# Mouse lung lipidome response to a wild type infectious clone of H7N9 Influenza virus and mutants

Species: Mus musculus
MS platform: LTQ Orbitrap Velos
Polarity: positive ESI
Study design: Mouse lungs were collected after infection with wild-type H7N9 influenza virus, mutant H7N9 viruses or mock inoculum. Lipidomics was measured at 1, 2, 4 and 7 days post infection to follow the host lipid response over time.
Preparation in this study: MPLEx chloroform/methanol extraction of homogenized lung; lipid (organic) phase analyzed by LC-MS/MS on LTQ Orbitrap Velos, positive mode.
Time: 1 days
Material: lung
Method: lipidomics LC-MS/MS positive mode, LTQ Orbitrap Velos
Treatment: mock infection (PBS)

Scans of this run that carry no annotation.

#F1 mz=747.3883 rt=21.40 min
# Small, ≤ 10 %
126.953; 146.950; 198.993; 212.068; 339.078; 368.221; 465.234; 529.259; 659.291; 662.300; 702.981
# Medium, 10–40 %
185.077; 311.098; 463.218
# Large, > 40 %
184.073

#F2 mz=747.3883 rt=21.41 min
# Small, ≤ 10 %
345.151; 401.278; 465.145; 484.954; 523.340; 617.324; 625.527; 626.361; 667.249; 705.240; 715.396
# Medium, 10–40 %
207.086; 311.174; 463.286; 542.595; 560.425; 562.431; 596.633; 604.656; 615.141; 616.439; 627.337; 660.322; 662.284; 687.384; 691.364; 701.646; 702.393; 703.596; 718.067; 725.310
# Large, > 40 %
184.031; 529.249; 606.633; 649.580; 729.359

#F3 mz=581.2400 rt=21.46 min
# Small, ≤ 10 %
147.117; 189.164; 239.047; 295.110; 338.028; 394.090; 470.121
# Medium, 10–40 %
337.024; 393.087; 469.118; 526.184
# Large, > 40 %
525.180; 581.243

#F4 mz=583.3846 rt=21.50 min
# Small, ≤ 10 %
147.117; 148.120; 163.111; 239.046; 240.050; 337.024; 338.026; 339.028; 393.086; 470.119; 471.122; 525.174
# Medium, 10–40 %
394.089; 395.091; 526.183
# Large, > 40 %
219.174; 527.185

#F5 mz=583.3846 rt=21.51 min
# Small, ≤ 10 %
203.123; 434.204; 454.116; 471.215; 509.714; 510.369; 525.347; 528.245; 566.401
# Medium, 10–40 %
526.274
# Large, > 40 %
219.182; 527.258

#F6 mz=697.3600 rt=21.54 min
# Small, ≤ 10 %
184.098; 295.272; 331.354; 353.370; 411.303; 422.119; 423.350; 451.534; 463.307; 481.424; 497.478; 505.587; 511.725; 512.527; 517.388; 529.296; 573.624; 577.631; 581.134; 605.463; 607.497; 616.516; 621.446; 634.636; 639.442; 652.139; 653.650; 659.439; 660.445; 680.610; 683.622; 688.926
# Medium, 10–40 %
599.637; 638.412; 679.472
# Large, > 40 %
637.352

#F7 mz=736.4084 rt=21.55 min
# Small, ≤ 10 %
186.097; 393.952; 396.221; 445.672; 453.355; 472.993; 496.534; 506.373; 508.339; 533.547; 541.503; 562.497; 565.527; 593.583; 601.323; 615.438; 619.402; 621.384; 638.627; 655.531; 660.690; 674.366; 676.468; 691.473; 692.428; 695.401; 700.836; 704.454; 719.912
# Medium, 10–40 %
185.053; 637.418; 673.536; 718.328
# Large, > 40 %
183.951; 551.563; 719.006

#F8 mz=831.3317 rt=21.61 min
# Small, ≤ 10 %
121.046; 229.288; 312.107; 413.033; 581.224; 665.514; 732.266; 734.365; 741.052; 771.953; 802.367
# Medium, 10–40 %
207.998
# Large, > 40 %
116.968; 184.073; 195.036

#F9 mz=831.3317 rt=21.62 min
# Small, ≤ 10 %
184.155; 283.229; 385.219; 459.342; 548.269; 623.550; 628.769; 645.116; 645.751; 659.394; 676.458; 689.743; 690.742; 714.624; 726.570; 729.549; 742.522; 743.606; 744.612; 757.750; 767.609; 768.591; 769.592; 771.547; 772.587; 773.487; 785.738; 786.535; 788.642; 795.666; 796.418; 799.093; 812.850
# Medium, 10–40 %
646.624; 813.613
# Large, > 40 %
194.953

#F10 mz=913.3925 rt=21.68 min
# Small, ≤ 10 %
228.158; 276.004; 513.553; 523.384; 697.617; 766.589; 821.712
# Medium, 10–40 %
277.115; 414.185; 471.449; 629.367; 634.616; 659.550; 681.510; 720.819; 727.696; 735.517; 773.664; 826.506; 827.922; 828.826; 850.728; 853.576; 854.720; 855.775; 856.911; 868.431; 869.711; 877.646; 878.257; 881.206; 883.404; 894.460
# Large, > 40 %
653.586; 728.696; 895.665

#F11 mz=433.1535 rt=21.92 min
# Small, ≤ 10 %
99.060; 127.135; 141.074; 158.990; 208.939; 210.984; 213.122; 215.138; 223.055; 244.950; 275.161; 293.206; 307.211; 318.943; 321.958; 323.898; 345.212; 351.202; 369.244; 370.195; 373.224; 374.345; 375.276; 377.952; 387.329; 388.335; 416.216; 424.372
# Medium, 10–40 %
271.186; 279.070; 289.056; 415.370
# Large, > 40 %
320.887; 322.861; 335.105; 377.046

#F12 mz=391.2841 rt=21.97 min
# Small, ≤ 10 %
195.104; 260.301; 328.242; 331.160; 333.241; 337.356; 345.376; 346.245; 373.308; 374.228
# Medium, 10–40 %
113.126; 166.939; 251.002; 261.161
# Large, > 40 %
148.946; 279.122

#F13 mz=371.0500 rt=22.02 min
# Small, ≤ 10 %
101.053; 106.037; 111.067; 147.067; 196.053; 203.087; 222.222; 237.088; 252.983; 267.160; 268.731; 287.151; 296.220; 307.249; 309.303; 310.363; 310.978; 311.707; 312.939; 315.219; 325.208; 326.240; 330.053; 335.296; 354.264
# Medium, 10–40 %
129.042; 194.997; 241.113; 259.148; 294.963; 353.136; 355.063
# Large, > 40 %
328.992

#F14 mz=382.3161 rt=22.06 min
# Small, ≤ 10 %
99.103; 101.076; 119.135; 175.919; 209.169; 239.164; 268.042; 290.352; 298.212; 305.247; 308.110; 312.387; 319.306; 322.342; 323.286; 338.040; 346.417; 347.234; 352.217; 365.334; 366.110
# Medium, 10–40 %
337.218; 364.298
# Large, > 40 %
103.044; 175.078

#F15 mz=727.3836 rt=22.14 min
# Small, ≤ 10 %
106.138; 257.731; 291.920; 300.171; 461.777; 497.202; 607.567; 617.821; 618.733
# Medium, 10–40 %
184.072; 219.173; 557.202
# Large, > 40 %
369.183; 613.268; 669.328

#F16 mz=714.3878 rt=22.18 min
# Small, ≤ 10 %
181.026; 245.094; 283.109; 283.263; 339.172; 353.187; 383.198; 501.143
# Medium, 10–40 %
313.120; 557.206
# Large, > 40 %
369.183; 613.269; 669.331

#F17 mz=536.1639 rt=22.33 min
# Small, ≤ 10 %
100.112; 104.107; 147.065; 173.081; 184.073; 225.042; 239.095; 283.029; 297.084; 326.965; 355.069; 503.107
# Medium, 10–40 %
167.055; 221.084; 223.063; 341.018; 344.976; 359.028
# Large, > 40 %
149.045; 281.051; 299.062; 415.036

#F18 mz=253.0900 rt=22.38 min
# Small, ≤ 10 %
107.039; 109.124; 121.141; 123.119; 125.118; 127.092; 129.014; 137.063; 139.065; 141.179; 147.157; 150.982; 153.096; 165.105; 166.187; 169.060; 171.163; 175.118; 176.882; 179.140; 182.183; 194.195; 197.116; 209.100; 210.211; 212.043; 221.089; 225.234; 235.970
# Medium, 10–40 %
59.091; 193.122; 195.046; 207.106; 217.190
# Large, > 40 %
210.969; 235.230

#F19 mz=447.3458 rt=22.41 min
# Small, ≤ 10 %
137.121; 149.016; 179.056; 181.152; 311.829; 313.330; 323.358; 328.736; 330.245; 342.228; 343.060; 346.405; 358.249; 363.152; 371.212; 374.209; 384.322; 387.294; 388.312; 389.187; 389.967; 391.097; 402.310; 403.417; 405.311; 412.258
# Medium, 10–40 %
307.114; 429.390; 430.281
# Large, > 40 %
141.025; 289.048; 431.181

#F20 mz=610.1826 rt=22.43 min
# Small, ≤ 10 %
147.066; 167.056; 185.077; 225.043; 266.998; 268.980; 326.964; 339.041; 344.975; 373.082; 415.036; 418.995; 425.326; 489.055
# Medium, 10–40 %
149.045; 184.073; 221.084; 239.095; 281.051; 285.009; 299.061; 400.984
# Large, > 40 %
355.069

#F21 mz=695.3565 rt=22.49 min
# Small, ≤ 10 %
667.938
# Medium, 10–40 %
283.238; 341.254; 365.319; 411.304; 449.427; 465.437; 531.231; 551.674; 554.788; 559.384; 565.448; 571.515; 593.028; 594.507; 596.620; 608.507; 610.455; 614.478; 619.423; 631.677; 632.515; 634.288; 635.668; 637.402; 651.569; 657.655; 659.430; 660.417; 663.639; 678.547
# Large, > 40 %
510.468; 552.630; 597.733; 650.683; 677.389

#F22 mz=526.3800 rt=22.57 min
# Small, ≤ 10 %
106.111; 125.000; 199.132; 258.109; 283.263; 341.306; 343.312; 470.119
# Medium, 10–40 %
105.110; 185.077; 186.077; 508.366
# Large, > 40 %
104.107; 184.073; 526.377

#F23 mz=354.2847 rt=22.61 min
# Small, ≤ 10 %
109.069; 119.082; 123.142; 151.144; 163.148; 166.139; 192.248; 267.009; 291.301; 294.170; 295.209; 296.257; 309.286; 313.107; 318.268; 319.307
# Medium, 10–40 %
336.340
# Large, > 40 %
103.045; 175.071; 337.247

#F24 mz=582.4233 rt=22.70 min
# Small, ≤ 10 %
123.005; 255.979; 284.010; 297.966; 309.203; 341.324; 394.055; 397.794; 421.422; 433.135; 441.383; 452.494; 465.344; 470.129; 473.511; 477.424; 478.373; 479.461; 497.370; 501.395; 506.259; 523.240; 529.885; 540.365; 553.291; 563.266; 565.478
# Medium, 10–40 %
371.114; 439.229; 519.378; 525.204; 527.259; 537.356; 564.417
# Large, > 40 %
524.373; 526.157

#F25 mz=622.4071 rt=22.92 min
# Small, ≤ 10 %
185.042; 202.977; 245.274; 304.206; 327.157; 377.383; 392.398; 468.488; 506.378; 517.199; 518.934; 523.346; 524.467; 525.409; 541.478; 546.651; 548.307; 557.346; 559.497; 561.566; 563.395; 564.390; 565.323; 566.244; 577.418; 578.430; 579.399; 580.542; 586.614; 603.771; 605.370; 613.336
# Medium, 10–40 %
481.386; 562.356; 604.467
# Large, > 40 %
183.977

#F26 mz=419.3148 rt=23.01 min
# Small, ≤ 10 %
71.099; 151.077; 167.020; 172.006; 209.154; 261.218; 265.211; 266.211; 275.825; 279.107; 292.353; 316.961; 319.941; 336.236; 339.130; 345.394; 359.170; 360.009; 361.228; 363.168; 373.261; 375.171; 376.208; 377.036; 383.314; 402.340; 409.947
# Medium, 10–40 %
149.052; 274.303; 307.175; 356.249; 374.243
# Large, > 40 %
127.043; 275.104; 293.152; 401.259

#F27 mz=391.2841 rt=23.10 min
# Small, ≤ 10 %
133.090; 177.143; 195.070; 279.943; 328.301; 355.227; 373.275; 374.236
# Medium, 10–40 %
71.086; 113.049; 166.962; 260.988
# Large, > 40 %
148.942; 279.100

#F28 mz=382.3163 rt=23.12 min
# Small, ≤ 10 %
109.102; 116.989; 119.070; 173.879; 271.134; 347.228; 350.775
# Medium, 10–40 %
382.311
# Large, > 40 %
103.075

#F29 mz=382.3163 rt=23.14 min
# Small, ≤ 10 %
87.102; 123.042; 164.115; 176.043; 231.239; 280.855; 290.258; 297.097; 298.216; 317.263; 322.190; 325.304; 327.141; 338.246
# Medium, 10–40 %
337.187; 364.266; 365.277
# Large, > 40 %
103.024; 175.074

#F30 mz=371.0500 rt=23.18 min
# Small, ≤ 10 %
106.047; 111.108; 147.013; 161.042; 203.089; 237.160; 252.954; 268.286; 269.007; 283.316; 295.035; 308.263; 309.302; 310.314; 313.986; 315.237; 325.263; 326.220; 327.805; 330.175; 354.219
# Medium, 10–40 %
129.072; 194.978; 241.112; 259.124; 311.120; 352.949; 355.077
# Large, > 40 %
328.973
